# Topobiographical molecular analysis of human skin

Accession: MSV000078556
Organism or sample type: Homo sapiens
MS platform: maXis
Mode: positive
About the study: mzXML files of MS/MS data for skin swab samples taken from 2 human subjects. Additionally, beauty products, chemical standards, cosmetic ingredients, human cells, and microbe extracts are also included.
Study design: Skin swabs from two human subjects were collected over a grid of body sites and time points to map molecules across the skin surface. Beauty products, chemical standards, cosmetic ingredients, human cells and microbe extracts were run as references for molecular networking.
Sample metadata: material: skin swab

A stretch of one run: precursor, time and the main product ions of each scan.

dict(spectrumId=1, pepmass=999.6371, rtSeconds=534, mass=[128.9554, 141.1125, 284.2641, 337.1056, 338.1072, 339.0904, 341.1623, 343.2183, 665.4528, 672.4518, 685.4278, 686.4344, 787.0391, 996.7936], i=[2, 5, 2, 100, 25, 2, 2, 2, 2, 2, 16, 13, 2, 3])

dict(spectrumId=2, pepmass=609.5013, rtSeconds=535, mass=[115.1118, 117.0891, 173.1530, 298.7374, 299.2334, 597.9532, 598.4568, 598.9525, 600.4339, 600.9308, 606.4690, 606.9698, 607.4705, 607.9770], i=[10, 11, 16, 9, 8, 26, 21, 12, 11, 11, 100, 79, 41, 18])

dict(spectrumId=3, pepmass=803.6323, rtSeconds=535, mass=[112.0877, 135.1146, 141.1130, 142.1171, 307.1129, 337.1126, 383.1395, 407.9167, 439.2049, 440.2078, 495.2715, 496.2826, 733.5067, 734.5161], i=[28, 8, 100, 19, 5, 6, 8, 6, 9, 13, 18, 17, 19, 9])

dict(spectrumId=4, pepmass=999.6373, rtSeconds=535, mass=[125.0966, 180.8934, 313.9381, 336.1960, 337.1055, 338.1088, 339.1110, 340.1129, 495.2614, 663.4747, 685.4284, 686.4446, 687.4376], i=[2, 2, 2, 2, 100, 24, 8, 2, 2, 2, 16, 6, 5])

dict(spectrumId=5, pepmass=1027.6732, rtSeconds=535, mass=[361.2446, 363.2124, 365.1352, 366.1375, 367.1431, 495.2626, 496.2675, 553.3493, 663.4366, 664.4635, 685.4325, 686.4395, 687.4346, 737.4589], i=[3, 3, 100, 47, 4, 3, 6, 3, 6, 3, 12, 9, 4, 3])

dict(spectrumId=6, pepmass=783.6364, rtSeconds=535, mass=[115.1097, 117.0922, 173.1525, 174.1549, 231.1987, 233.1730, 255.2344, 365.1348, 366.1385, 772.0727, 780.5919, 781.0913, 781.5941, 782.0974], i=[22, 13, 14, 8, 12, 16, 16, 69, 20, 9, 100, 88, 35, 35])

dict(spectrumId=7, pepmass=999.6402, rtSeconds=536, mass=[333.2066, 337.1043, 338.1064, 339.1088, 685.4342, 686.4393], i=[4, 100, 16, 3, 12, 7])

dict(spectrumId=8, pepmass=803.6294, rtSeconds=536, mass=[112.0861, 141.1141, 217.1645, 233.1568, 439.2028, 490.1942, 495.2609, 551.3296, 552.3292, 664.4702, 733.4994, 734.5223, 800.5058, 801.5959], i=[22, 100, 8, 9, 19, 10, 17, 12, 14, 8, 23, 10, 8, 9])

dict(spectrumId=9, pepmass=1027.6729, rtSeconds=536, mass=[365.1360, 366.1382, 367.1379, 367.8614, 397.9030, 496.2810, 604.4799, 685.4351, 685.5182, 686.4442, 873.1223], i=[100, 25, 4, 2, 2, 2, 2, 14, 2, 4, 2])

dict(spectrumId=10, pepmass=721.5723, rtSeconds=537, mass=[117.0917, 203.1633, 283.2608, 320.7527, 383.1570, 438.9950, 439.2177, 447.3160, 496.2704, 685.4283, 716.0291, 718.6228, 719.4940, 720.0250], i=[8, 8, 43, 9, 8, 8, 18, 8, 13, 100, 11, 10, 10, 8])

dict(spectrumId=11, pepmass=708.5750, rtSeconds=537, mass=[251.0441, 327.0765, 365.1356, 366.1360, 383.1382, 384.1441, 439.2005, 440.2073, 495.2642, 496.2704, 607.3867, 663.4540, 664.4570, 665.4563], i=[9, 29, 82, 19, 49, 14, 67, 14, 31, 14, 13, 100, 47, 17])

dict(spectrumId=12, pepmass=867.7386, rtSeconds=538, mass=[115.1151, 116.1126, 117.0908, 173.1535, 174.1618, 177.1369, 231.1922, 255.2309, 256.2347, 289.2411, 299.2435, 523.3482, 864.6850, 865.6884], i=[26, 23, 46, 53, 23, 25, 30, 100, 31, 38, 23, 47, 31, 36])

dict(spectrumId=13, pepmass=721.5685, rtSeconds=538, mass=[215.1474, 231.1905, 244.9486, 255.2270, 283.2607, 284.2610, 292.7067, 337.1027, 345.2361, 387.2467, 457.3296, 590.4249, 663.4463, 685.4332], i=[7, 12, 8, 6, 31, 16, 7, 7, 7, 8, 7, 7, 9, 100])

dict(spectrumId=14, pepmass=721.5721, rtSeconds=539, mass=[136.0499, 168.1146, 267.2260, 283.2590, 284.2581, 307.1581, 328.2637, 381.1096, 421.3499, 553.4681, 663.4433, 685.4358, 719.5896, 719.6274], i=[11, 11, 9, 33, 12, 10, 10, 23, 10, 10, 11, 100, 10, 10])

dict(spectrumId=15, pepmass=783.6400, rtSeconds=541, mass=[115.1099, 117.0910, 173.1527, 221.0053, 231.1987, 253.1983, 255.2275, 283.2622, 365.1369, 366.1349, 780.5985, 781.0936, 781.5958, 782.0984], i=[11, 11, 21, 12, 10, 8, 16, 10, 18, 14, 95, 100, 56, 28])

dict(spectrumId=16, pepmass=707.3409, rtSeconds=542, mass=[251.0478, 269.2471, 327.0785, 328.0863, 365.1364, 366.1397, 383.1419, 384.1473, 439.2058, 440.2062, 495.2648, 663.4543, 664.4550, 665.4618], i=[6, 9, 23, 7, 100, 22, 38, 7, 57, 16, 39, 39, 18, 13])

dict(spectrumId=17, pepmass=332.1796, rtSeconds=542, mass=[105.0333, 106.0361, 126.8530, 149.0599, 150.0614, 159.0722, 177.0578, 249.0644, 267.1548], i=[24, 8, 4, 100, 22, 4, 4, 4, 4])

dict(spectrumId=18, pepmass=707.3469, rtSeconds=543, mass=[269.2498, 283.2596, 327.0794, 365.1350, 366.1385, 367.1439, 383.1411, 385.1575, 439.2026, 440.2103, 495.2627, 496.2721, 663.4487, 664.4511], i=[6, 6, 13, 100, 37, 12, 24, 5, 18, 12, 10, 10, 36, 17])

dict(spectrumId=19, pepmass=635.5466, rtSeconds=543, mass=[135.0015, 283.2625, 284.2649, 311.2150, 315.3456, 337.0974, 541.9240, 626.9655, 627.4908, 627.9790, 630.9872, 632.5745, 633.4189, 633.5848], i=[30, 100, 60, 29, 30, 29, 30, 41, 53, 34, 33, 83, 31, 45])

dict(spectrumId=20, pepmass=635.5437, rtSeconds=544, mass=[117.0942, 173.1510, 231.1927, 241.2134, 283.2644, 284.2667, 325.2127, 626.9738, 627.4754, 627.9771, 632.5786, 633.4193, 633.5793, 633.9528], i=[22, 43, 29, 26, 72, 28, 26, 69, 100, 38, 62, 26, 46, 31])

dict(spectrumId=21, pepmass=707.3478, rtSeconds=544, mass=[270.2543, 310.2815, 365.1364, 366.1423, 383.1413, 439.2018, 440.2122, 495.2678, 496.2623, 663.4549, 664.4587, 703.6235, 705.5297, 705.5730], i=[5, 6, 100, 20, 7, 14, 5, 11, 4, 22, 6, 4, 5, 8])

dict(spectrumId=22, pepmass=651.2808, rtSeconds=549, mass=[107.0827, 111.1157, 141.1151, 201.1677, 288.1496, 310.3797, 337.1060, 338.1082, 339.1121, 412.9441, 527.8848, 563.4250, 649.4354, 649.4908], i=[4, 3, 6, 3, 3, 4, 100, 22, 13, 4, 3, 4, 4, 4])

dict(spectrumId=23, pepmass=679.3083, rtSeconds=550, mass=[283.2633, 337.1053, 338.1082, 339.1135, 365.1358, 366.1385, 383.1445, 439.2090, 477.3745, 495.2755, 663.4585, 664.4567, 676.6113, 677.6148], i=[22, 50, 9, 3, 100, 30, 4, 6, 4, 3, 5, 3, 12, 8])

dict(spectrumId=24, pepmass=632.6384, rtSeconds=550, mass=[115.1103, 117.0913, 173.1534, 231.1929, 232.1833, 233.1730, 269.7204, 270.2153, 283.2635, 289.2392, 385.8008, 405.3217, 626.9747, 627.4762], i=[67, 27, 68, 64, 19, 20, 31, 18, 100, 24, 23, 18, 36, 19])

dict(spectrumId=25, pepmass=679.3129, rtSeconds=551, mass=[283.2630, 284.2668, 337.1057, 338.1094, 339.1131, 365.1371, 366.1395, 367.1414, 383.1469, 676.6080, 677.6110], i=[19, 4, 65, 16, 2, 100, 21, 3, 2, 8, 10])

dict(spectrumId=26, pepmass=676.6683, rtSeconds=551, mass=[243.1039, 255.2369, 267.1678, 279.0854, 283.2628, 284.2645, 337.1049, 338.1100, 365.1357, 366.0679, 366.1415, 415.3488, 663.4481, 673.4938], i=[3, 4, 2, 2, 22, 5, 50, 5, 100, 3, 14, 3, 2, 3])

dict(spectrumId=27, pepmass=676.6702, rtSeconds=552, mass=[105.0371, 173.1350, 227.2114, 241.2165, 283.2626, 284.2646, 309.2748, 337.1038, 338.1064, 365.1358, 366.1375, 367.1448, 477.3826, 663.4539], i=[4, 3, 3, 4, 35, 24, 5, 58, 9, 100, 31, 3, 4, 8])

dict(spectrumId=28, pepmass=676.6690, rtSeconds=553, mass=[104.0166, 173.1507, 261.1473, 283.2627, 284.2662, 330.2556, 337.1045, 338.1073, 365.1350, 366.1371, 367.1439, 659.5815, 671.0096, 673.3345], i=[2, 3, 2, 22, 8, 2, 44, 6, 100, 21, 4, 4, 2, 2])

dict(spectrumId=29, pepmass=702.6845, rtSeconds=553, mass=[146.9154, 164.0762, 269.2463, 277.2118, 278.2390, 283.2623, 298.3056, 309.2798, 310.2811, 311.1613, 330.2339, 363.2105, 365.1342, 700.6159], i=[9, 11, 9, 8, 8, 11, 8, 29, 14, 8, 8, 8, 100, 11])

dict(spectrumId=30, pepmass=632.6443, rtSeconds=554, mass=[233.1730, 259.9115, 282.2396, 283.2616, 284.2636, 320.2332, 337.1053, 341.2685, 345.2104, 395.3625, 433.3520, 630.4559, 630.5372, 630.5734], i=[7, 6, 7, 100, 15, 7, 9, 6, 6, 7, 14, 9, 10, 7])

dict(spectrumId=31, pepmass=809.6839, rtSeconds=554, mass=[173.1561, 175.1342, 231.1963, 233.1722, 283.2637, 284.2636, 365.1367, 366.1399, 805.5717, 806.6568, 807.5574, 807.6743, 807.8107, 809.6929], i=[15, 10, 16, 12, 100, 17, 31, 31, 11, 11, 11, 12, 10, 33])

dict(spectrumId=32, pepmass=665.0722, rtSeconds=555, mass=[269.2456, 270.2474, 335.2643, 395.8039, 551.3278, 655.9959, 656.4945, 656.5152, 661.5098, 661.9916, 662.5874, 663.1598, 663.4401, 663.5553], i=[35, 39, 20, 19, 23, 19, 21, 25, 21, 26, 60, 31, 28, 100])

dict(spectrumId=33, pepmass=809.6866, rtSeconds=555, mass=[117.0914, 173.1533, 256.2350, 281.2518, 283.2625, 284.2641, 365.1377, 444.4067, 659.4603, 684.2281, 805.6724, 807.5856, 807.6780, 809.6891], i=[19, 23, 17, 14, 100, 24, 58, 12, 12, 14, 12, 13, 13, 48])

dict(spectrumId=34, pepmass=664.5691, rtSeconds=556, mass=[115.1109, 173.1544, 233.1751, 269.2479, 270.2524, 309.2792, 337.1016, 495.2723, 655.9985, 656.4980, 658.4677, 661.5464, 661.9775, 662.5886], i=[52, 67, 33, 63, 32, 46, 34, 36, 76, 100, 54, 36, 46, 86])

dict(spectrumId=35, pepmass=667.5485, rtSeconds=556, mass=[117.0922, 173.1543, 217.0826, 293.2072, 337.1093, 655.9891, 656.4973, 656.9946, 664.5094, 665.0131, 665.5154, 665.8083, 666.0081, 667.5548], i=[16, 23, 12, 12, 12, 16, 31, 27, 77, 100, 68, 18, 23, 42])

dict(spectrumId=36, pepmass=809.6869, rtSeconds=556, mass=[107.9692, 115.1130, 117.0914, 173.1523, 175.1317, 224.9034, 233.1765, 269.7151, 283.2642, 284.2667, 365.1377, 371.2139, 806.1647, 806.5771], i=[8, 22, 19, 25, 14, 11, 9, 9, 100, 19, 22, 9, 13, 13])

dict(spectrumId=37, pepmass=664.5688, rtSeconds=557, mass=[115.1100, 117.0910, 173.1534, 175.1322, 232.2015, 269.2458, 655.9962, 656.4952, 656.9957, 657.4950, 658.4694, 658.9732, 661.9878, 662.5914], i=[36, 33, 90, 37, 27, 41, 84, 100, 54, 48, 44, 30, 31, 35])

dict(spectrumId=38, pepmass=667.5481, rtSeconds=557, mass=[115.1124, 117.0909, 173.1518, 231.1958, 655.9949, 656.5028, 656.9990, 657.5094, 658.4725, 663.5471, 664.5096, 665.0120, 665.5152, 666.0092], i=[21, 10, 12, 11, 28, 27, 13, 9, 10, 11, 100, 97, 63, 30])

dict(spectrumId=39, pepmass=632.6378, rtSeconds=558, mass=[131.0661, 207.1247, 241.2148, 282.2483, 283.2629, 284.2663, 295.2227, 328.9197, 413.3641, 433.3550, 434.3679, 615.5601, 616.5633, 629.2648], i=[7, 6, 9, 8, 100, 26, 6, 6, 6, 16, 14, 9, 9, 7])

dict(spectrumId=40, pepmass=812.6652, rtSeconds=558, mass=[115.1123, 117.0881, 173.1521, 283.2657, 284.2684, 337.1031, 365.1328, 499.3391, 500.3463, 809.6107, 809.6854, 810.1136, 810.6193, 811.1155], i=[22, 18, 15, 24, 20, 24, 19, 34, 18, 100, 22, 98, 50, 25])

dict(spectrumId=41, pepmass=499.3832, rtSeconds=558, mass=[163.0666, 168.9328, 262.1120, 281.9458, 283.1624, 323.3220, 326.9538, 349.8958, 381.1438, 456.1230, 483.3956, 497.2989, 497.3610], i=[58, 61, 70, 79, 58, 64, 70, 64, 67, 67, 42, 100, 67])

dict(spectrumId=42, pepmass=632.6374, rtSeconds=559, mass=[115.0760, 131.0715, 237.2338, 267.1480, 283.2622, 284.2686, 285.2719, 337.1041, 427.3175, 433.3561, 615.5555, 616.5617, 624.9727, 630.5565], i=[8, 7, 8, 7, 100, 19, 11, 9, 7, 21, 15, 11, 8, 15])

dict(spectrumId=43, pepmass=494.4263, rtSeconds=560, mass=[105.0334, 128.1102, 135.1240, 149.0570, 155.1296, 158.9844, 163.0764, 164.0763, 193.1222, 297.2780, 298.2827, 337.1249, 413.3401, 451.3557], i=[14, 6, 7, 8, 7, 7, 68, 12, 6, 100, 24, 6, 7, 9])

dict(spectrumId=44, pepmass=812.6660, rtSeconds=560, mass=[115.1111, 173.1499, 283.2595, 284.2666, 337.1054, 338.1096, 365.1339, 366.1407, 499.3394, 500.3380, 809.6121, 810.1141, 810.6196, 811.1151], i=[9, 10, 16, 20, 38, 8, 28, 14, 68, 16, 77, 100, 70, 26])

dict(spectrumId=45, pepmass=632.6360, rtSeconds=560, mass=[119.0862, 135.1147, 141.1127, 191.1433, 199.1703, 216.9216, 251.1523, 255.2300, 283.2631, 284.2650, 291.2020, 382.1307, 433.3502, 615.5412], i=[7, 9, 8, 8, 6, 7, 7, 7, 100, 17, 6, 7, 14, 11])

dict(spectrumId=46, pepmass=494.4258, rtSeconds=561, mass=[105.0338, 128.1485, 149.0594, 163.0767, 164.0764, 175.1129, 193.1239, 297.2774, 298.2810, 299.2815, 311.2770, 312.2952, 449.3826, 451.3558], i=[30, 8, 9, 100, 17, 15, 20, 100, 24, 17, 8, 9, 22, 10])

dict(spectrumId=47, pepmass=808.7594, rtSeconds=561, mass=[173.1532, 174.1583, 214.1557, 231.1970, 233.1698, 269.7189, 270.2201, 283.2625, 289.2383, 291.2054, 298.7384, 337.1010, 499.3434, 801.1140], i=[72, 21, 30, 32, 34, 22, 18, 100, 20, 21, 17, 21, 34, 18])

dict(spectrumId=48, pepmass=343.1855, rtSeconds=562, mass=[105.0329, 106.0376, 107.9650, 111.1219, 163.0756, 164.0774, 219.2087, 260.9286, 284.2910, 297.0430, 327.1982, 341.1183, 341.2657], i=[48, 9, 5, 5, 100, 13, 4, 4, 5, 4, 4, 5, 3])

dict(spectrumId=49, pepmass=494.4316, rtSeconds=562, mass=[105.0326, 119.0824, 120.0863, 133.1005, 147.1226, 162.1867, 163.0763, 175.1105, 193.1214, 194.1263, 261.1021, 297.2785, 298.2830, 381.3611], i=[21, 16, 9, 15, 10, 9, 70, 13, 46, 12, 11, 100, 26, 14])

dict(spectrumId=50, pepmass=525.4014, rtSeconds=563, mass=[107.0888, 180.0466, 209.1470, 210.9943, 224.1079, 260.9383, 267.1772, 271.2814, 330.3023, 436.3579, 522.5612, 523.2063, 523.4920, 523.5740], i=[28, 23, 23, 22, 21, 27, 23, 23, 24, 22, 100, 28, 25, 45])

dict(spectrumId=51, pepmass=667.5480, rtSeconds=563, mass=[115.1111, 173.1558, 214.1530, 231.1900, 269.7101, 301.2224, 655.9898, 656.4971, 657.0051, 663.9904, 664.5070, 665.0109, 665.5108, 666.0120], i=[7, 12, 6, 7, 7, 6, 17, 16, 9, 7, 78, 100, 44, 15])

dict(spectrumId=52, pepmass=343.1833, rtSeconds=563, mass=[105.0319, 106.0366, 133.0884, 163.0758, 164.0790, 175.9555, 221.1707, 231.1544, 260.9286, 261.0989, 291.1882, 325.3021, 328.8368, 341.2625], i=[29, 8, 7, 100, 12, 8, 7, 8, 12, 7, 8, 8, 7, 10])

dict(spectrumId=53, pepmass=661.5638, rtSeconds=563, mass=[173.1532, 233.1799, 267.2289, 269.2444, 283.2622, 309.2778, 310.2840, 311.2964, 655.9883, 656.4935, 658.4758, 658.5995, 659.5241, 659.5980], i=[49, 23, 29, 59, 100, 62, 34, 24, 26, 57, 28, 71, 33, 29])

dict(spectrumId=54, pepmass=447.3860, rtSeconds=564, mass=[121.0287, 141.1650, 149.0229, 150.0290, 151.0275, 155.0672, 167.0325, 277.2183, 277.9239, 307.1900, 309.2911, 327.1948, 365.1346, 433.2132], i=[8, 10, 100, 21, 10, 6, 36, 5, 5, 6, 5, 5, 8, 5])

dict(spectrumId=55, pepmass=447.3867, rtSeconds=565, mass=[111.0841, 121.0339, 141.1651, 148.9855, 149.0238, 150.0272, 167.0342, 173.1322, 365.1355, 379.7281, 392.2437, 404.3663, 405.3583, 445.2202], i=[7, 6, 21, 7, 100, 23, 50, 6, 22, 8, 6, 6, 13, 6])

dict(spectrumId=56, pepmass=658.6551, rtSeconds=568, mass=[105.0716, 121.1027, 123.1186, 215.1620, 269.2449, 283.2667, 284.2541, 307.2644, 309.2771, 310.2865, 311.2819, 337.1026, 353.3408, 641.5622], i=[8, 9, 8, 8, 10, 26, 11, 11, 100, 15, 10, 12, 8, 10])

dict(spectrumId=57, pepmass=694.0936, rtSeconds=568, mass=[117.0910, 149.1311, 173.1543, 175.1310, 255.2319, 256.2347, 257.2354, 283.2629, 309.2794, 343.9186, 353.0699, 685.0499, 691.4947, 692.5172], i=[19, 16, 18, 18, 100, 27, 28, 45, 34, 16, 16, 21, 20, 17])

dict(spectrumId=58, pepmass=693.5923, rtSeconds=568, mass=[117.0916, 133.0866, 173.1521, 255.2323, 256.2364, 283.2606, 284.2635, 309.2765, 371.2441, 381.1077, 680.4725, 690.5682, 692.0239, 693.6002], i=[31, 35, 30, 100, 39, 93, 31, 44, 30, 66, 33, 31, 40, 64])

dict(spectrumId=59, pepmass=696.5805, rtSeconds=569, mass=[117.0930, 173.1541, 233.1728, 255.2379, 283.2650, 309.2776, 310.2794, 337.1042, 624.3871, 693.5291, 693.6012, 694.0287, 694.5285, 695.0346], i=[19, 26, 14, 14, 48, 55, 16, 17, 14, 100, 17, 77, 73, 17])

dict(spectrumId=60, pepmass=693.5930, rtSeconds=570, mass=[115.1133, 173.1501, 175.1303, 255.2318, 256.2321, 283.2627, 309.2779, 685.0234, 685.5237, 686.0225, 690.5142, 690.5233, 691.0148, 691.5339], i=[50, 45, 27, 100, 34, 51, 40, 44, 57, 20, 20, 20, 31, 34])

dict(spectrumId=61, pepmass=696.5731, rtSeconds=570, mass=[173.1524, 255.2339, 256.2367, 283.2631, 309.2766, 310.2805, 684.9957, 685.5216, 687.9797, 693.5319, 694.0328, 694.5300, 694.9853, 695.0349], i=[25, 14, 15, 22, 20, 10, 15, 12, 10, 100, 85, 32, 13, 29])

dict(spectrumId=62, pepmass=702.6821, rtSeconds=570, mass=[283.2620, 307.2621, 309.2775, 310.2798, 321.9290, 365.1381, 470.3085, 503.3781, 602.3895, 698.5003, 698.9871, 699.4719, 699.9926, 700.5151], i=[17, 14, 64, 18, 10, 100, 9, 11, 9, 9, 11, 17, 14, 20])

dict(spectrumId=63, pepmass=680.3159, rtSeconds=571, mass=[117.0935, 175.1342, 283.2640, 337.1041, 338.1082, 339.1117, 365.1363, 366.1391, 367.1409, 676.6014], i=[2, 2, 2, 65, 15, 3, 100, 27, 5, 3])

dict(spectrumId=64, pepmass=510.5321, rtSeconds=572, mass=[111.0789, 214.2096, 236.2443, 241.2133, 252.2690, 264.2682, 269.2419, 282.2762, 337.1031, 474.4595, 492.4734, 493.4805, 494.4730, 508.5411], i=[10, 10, 20, 10, 10, 57, 10, 21, 17, 24, 100, 34, 13, 17])

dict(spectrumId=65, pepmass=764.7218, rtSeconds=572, mass=[101.0650, 105.0717, 127.0793, 244.1622, 271.2648, 281.2468, 282.2498, 283.2635, 284.2643, 295.2297, 337.1014, 696.5212, 761.5842, 762.6529], i=[7, 8, 8, 7, 7, 14, 11, 100, 21, 11, 13, 8, 7, 13])

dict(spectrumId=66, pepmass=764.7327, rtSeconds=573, mass=[89.9811, 99.0799, 175.0922, 269.1740, 281.2488, 283.2626, 284.2653, 291.2325, 307.2668, 545.4149, 641.9575, 699.4893, 762.2154, 762.6379], i=[6, 7, 6, 6, 13, 100, 12, 7, 13, 7, 6, 6, 6, 20])

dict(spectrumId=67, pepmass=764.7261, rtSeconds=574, mass=[123.1121, 160.1976, 205.1295, 281.2475, 283.2636, 284.2664, 307.2579, 328.7506, 381.2800, 453.9730, 615.4018, 747.6368, 762.1088, 762.6370], i=[6, 7, 6, 19, 100, 14, 10, 7, 6, 6, 7, 8, 7, 12])

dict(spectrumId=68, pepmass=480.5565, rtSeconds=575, mass=[116.0914, 141.1133, 204.0687, 226.9532, 239.1546, 243.9402, 244.8556, 256.2655, 271.2784, 311.3192, 337.1020, 370.7315, 399.3565, 477.2186], i=[19, 100, 21, 30, 18, 21, 20, 31, 21, 23, 22, 24, 19, 20])

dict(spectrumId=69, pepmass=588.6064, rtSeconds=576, mass=[117.0876, 133.0839, 281.2465, 282.2512, 283.2639, 284.2646, 329.2231, 334.9807, 351.2475, 365.1378, 390.3285, 571.5282, 572.5399, 586.4246], i=[10, 10, 20, 13, 100, 17, 11, 10, 12, 13, 9, 25, 20, 11])

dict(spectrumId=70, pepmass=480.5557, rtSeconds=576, mass=[107.9715, 125.1324, 133.0863, 141.1138, 226.9538, 233.9472, 256.2690, 270.2823, 283.1731, 283.2564, 337.1004, 391.3470, 430.3362, 435.3712], i=[24, 23, 27, 100, 31, 24, 43, 24, 33, 28, 49, 33, 26, 56])

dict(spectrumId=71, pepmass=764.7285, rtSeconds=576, mass=[232.1685, 233.1785, 281.2531, 282.2502, 283.2637, 284.2674, 285.2705, 302.2094, 346.0012, 359.2562, 465.2863, 761.5396, 762.5508, 762.6522], i=[6, 8, 7, 7, 100, 22, 10, 6, 6, 6, 6, 7, 10, 19])

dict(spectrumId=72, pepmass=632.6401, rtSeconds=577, mass=[141.1151, 283.2630, 284.2625, 289.1429, 295.2675, 307.2916, 309.2774, 311.2878, 321.3233, 433.3531, 551.2352, 615.5551, 629.5148, 630.5524], i=[7, 100, 26, 7, 7, 7, 8, 7, 7, 14, 7, 10, 9, 10])

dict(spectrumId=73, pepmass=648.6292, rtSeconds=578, mass=[101.0570, 129.9917, 214.1514, 243.9385, 255.2304, 310.2795, 337.1034, 338.1074, 339.1059, 376.9362, 384.2791, 430.0595, 645.9116, 646.4965], i=[3, 3, 3, 5, 31, 4, 100, 13, 6, 4, 4, 3, 4, 4])

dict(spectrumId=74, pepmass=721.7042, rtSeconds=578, mass=[224.1646, 232.1622, 270.2477, 283.2621, 283.9895, 284.2651, 285.2695, 307.2617, 381.1058, 521.4090, 550.8567, 703.5947, 718.6126, 719.6230], i=[11, 13, 12, 100, 11, 27, 12, 27, 17, 20, 12, 14, 22, 24])

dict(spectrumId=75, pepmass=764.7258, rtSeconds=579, mass=[89.0630, 123.1185, 185.1189, 215.1503, 271.2682, 281.2468, 283.2640, 284.2669, 297.1731, 539.9255, 566.4348, 681.4584, 762.0389, 762.6414], i=[5, 6, 5, 5, 5, 7, 100, 19, 5, 5, 9, 5, 5, 11])

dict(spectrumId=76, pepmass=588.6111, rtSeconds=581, mass=[117.0896, 125.1322, 227.2032, 255.2318, 274.2664, 282.2462, 283.2627, 284.2638, 389.3259, 391.3228, 407.3063, 489.8467, 492.3362, 571.5266], i=[11, 10, 9, 46, 10, 10, 100, 38, 23, 9, 10, 10, 18, 18])

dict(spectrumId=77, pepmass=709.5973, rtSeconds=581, mass=[227.2037, 309.2783, 310.2807, 365.1361, 366.1404, 367.1419, 705.5598, 706.5418, 707.5743, 708.0476], i=[2, 16, 6, 100, 32, 4, 2, 3, 3, 2])

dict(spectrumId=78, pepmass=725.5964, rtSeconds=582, mass=[173.1534, 231.1947, 283.2634, 284.2672, 337.1055, 381.1077, 714.0286, 721.6419, 722.4207, 722.5504, 723.0494, 723.5621, 724.0544, 725.5872], i=[14, 14, 14, 12, 11, 24, 13, 14, 11, 65, 100, 40, 20, 43])

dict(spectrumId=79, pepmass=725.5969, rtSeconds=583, mass=[115.1120, 173.1527, 175.1293, 283.2599, 284.2648, 285.2765, 714.0452, 721.6415, 722.3279, 722.5521, 723.0530, 723.5566, 724.0641, 725.5872], i=[10, 30, 10, 9, 14, 10, 9, 12, 11, 42, 100, 61, 21, 51])

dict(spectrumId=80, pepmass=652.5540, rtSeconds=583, mass=[255.2299, 256.2335, 257.2324, 281.2483, 283.2632, 284.2650, 309.2772, 310.2912, 311.2920, 337.1044, 338.1070, 339.1120, 340.1263, 649.5758], i=[4, 4, 2, 2, 8, 3, 8, 3, 3, 100, 24, 5, 2, 5])

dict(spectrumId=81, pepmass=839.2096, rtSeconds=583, mass=[115.1119, 117.0918, 173.1504, 175.1340, 227.1990, 231.1938, 233.1752, 269.2478, 310.2816, 311.2950, 835.5558, 835.7020, 836.7177, 837.6307], i=[55, 45, 52, 41, 41, 40, 58, 100, 59, 33, 32, 36, 41, 46])

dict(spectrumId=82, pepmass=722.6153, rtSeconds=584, mass=[115.1112, 173.1538, 175.1322, 283.2629, 284.2651, 298.7395, 381.1120, 714.0349, 714.5416, 717.5150, 719.6194, 720.0020, 720.5098, 720.6349], i=[13, 21, 20, 96, 53, 13, 16, 20, 31, 16, 16, 17, 20, 100])

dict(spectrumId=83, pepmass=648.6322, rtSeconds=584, mass=[213.1748, 213.1951, 241.1979, 255.2324, 256.2307, 283.2663, 298.2884, 309.2805, 337.1052, 338.1105, 395.3630, 431.3428, 439.3579, 645.4833], i=[4, 5, 4, 38, 22, 8, 5, 13, 100, 19, 5, 7, 5, 5])

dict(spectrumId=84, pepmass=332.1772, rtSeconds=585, mass=[105.0336, 106.0352, 149.0591, 150.0626, 299.2197], i=[16, 2, 100, 14, 2])

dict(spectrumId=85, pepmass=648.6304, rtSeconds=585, mass=[194.1208, 255.2315, 256.2360, 295.1907, 307.2572, 309.2756, 337.1048, 338.1104, 395.3653, 396.3737, 413.3781, 413.8979, 645.5099, 646.5024], i=[5, 42, 16, 5, 6, 5, 100, 21, 16, 5, 6, 5, 5, 6])

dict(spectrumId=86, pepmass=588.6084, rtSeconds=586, mass=[133.0815, 147.1203, 271.2651, 283.2620, 284.2654, 285.2625, 333.2867, 379.2248, 389.3244, 571.5129, 572.5441, 573.5080, 585.4455, 586.3980], i=[8, 10, 10, 100, 50, 16, 10, 8, 32, 10, 9, 8, 21, 8])

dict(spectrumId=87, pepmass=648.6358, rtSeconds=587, mass=[109.1023, 131.0913, 133.0874, 145.1015, 175.1396, 255.2318, 256.2249, 261.1120, 283.2598, 299.2749, 337.1054, 338.1096, 395.3692, 449.3428], i=[5, 5, 6, 5, 5, 33, 5, 6, 10, 5, 100, 19, 11, 5])

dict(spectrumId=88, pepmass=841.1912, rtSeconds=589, mass=[115.1106, 117.0909, 173.1588, 226.9527, 231.1893, 269.2487, 329.2482, 365.1302, 813.8214, 838.0377, 838.6334, 839.1389, 839.4598, 839.6365], i=[17, 17, 16, 7, 9, 12, 6, 8, 7, 7, 74, 100, 9, 46])

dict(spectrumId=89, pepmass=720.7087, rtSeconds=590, mass=[115.1117, 117.0910, 173.1534, 175.1352, 231.1947, 243.1757, 269.7177, 272.1939, 283.2623, 284.2669, 327.7599, 328.2678, 463.3651, 718.6042], i=[41, 27, 92, 28, 42, 33, 50, 30, 100, 28, 26, 31, 29, 37])

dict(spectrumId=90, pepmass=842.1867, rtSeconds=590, mass=[115.1118, 117.0905, 173.1528, 174.1596, 231.1982, 248.1898, 407.2909, 427.3016, 429.2787, 838.6323, 839.1306, 839.6373, 840.1443, 840.6552], i=[27, 14, 20, 19, 14, 11, 19, 13, 13, 49, 100, 67, 36, 15])

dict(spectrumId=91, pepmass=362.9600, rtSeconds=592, mass=[105.0337, 106.0387, 158.9645, 163.0755, 164.0793, 226.9528, 227.9523, 283.3300, 293.8887, 294.9379, 301.8603, 315.1550, 344.1562, 347.3123], i=[30, 11, 16, 62, 23, 100, 10, 14, 13, 10, 11, 11, 13, 11])

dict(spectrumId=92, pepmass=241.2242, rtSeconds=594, mass=[95.0855, 105.0317, 121.0885, 123.1195, 139.1074, 155.9752, 156.8895, 163.0765, 174.8967, 184.9568, 198.9334, 207.0676, 234.9639, 239.0718], i=[68, 95, 63, 76, 56, 66, 51, 68, 100, 54, 59, 59, 56, 61])

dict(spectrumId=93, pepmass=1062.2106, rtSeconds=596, mass=[109.0296, 112.0884, 141.1133, 142.1153, 182.1203, 251.2089, 259.1268, 259.1748, 349.1970, 423.1559, 466.2942, 496.0493, 956.1326, 967.1757], i=[6, 13, 100, 10, 7, 6, 6, 7, 6, 8, 6, 6, 6, 6])

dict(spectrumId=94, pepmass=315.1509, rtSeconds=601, mass=[105.0419, 109.0747, 112.1066, 113.9734, 137.1685, 149.0738, 150.0744, 203.9221, 217.8997, 237.9478, 288.0706, 298.9130, 299.1812, 313.2339], i=[21, 3, 5, 4, 5, 100, 16, 4, 4, 4, 4, 4, 4, 4])
